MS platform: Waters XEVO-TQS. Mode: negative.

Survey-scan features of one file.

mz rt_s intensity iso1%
159.750 118 2.3e6 -
156.740 118 2.3e6 -
112.872 118 2.3e6 -
189.400 118 2.1e6 -
140.858 118 2.1e6 -
221.931 118 1.9e6 -
158.982 118 1.9e6 -
225.837 118 1.9e6 -
159.814 118 1.9e6 -
155.395 118 1.8e6 -
230.128 118 1.8e6 -
112.936 118 1.8e6 -
324.897 118 1.8e6 -
189.016 118 1.7e6 -
190.105 118 1.7e6 -
157.573 118 1.6e6 -
188.760 118 1.6e6 -
159.942 118 1.5e6 -
332.581 120 9.5e6 -
330.788 120 7.7e6 -
332.517 120 7.0e6 -
237.235 120 6.1e6 -
334.438 120 5.8e6 -
332.965 120 5.5e6 -
330.212 120 4.8e6 -
334.502 120 4.6e6 -
335.142 120 3.4e6 -
328.483 120 2.7e6 -
213.158 120 2.6e6 -
156.996 120 1.9e6 -
257.919 120 1.6e6 -
328.803 122 3.1e6 -
156.868 122 2.3e6 -
255.101 122 2.0e6 -
238.388 122 1.8e6 -
330.980 124 4.4e6 -
223.468 124 3.3e6 -
225.965 124 2.8e6 -
336.295 124 2.3e6 -
328.995 124 2.2e6 -
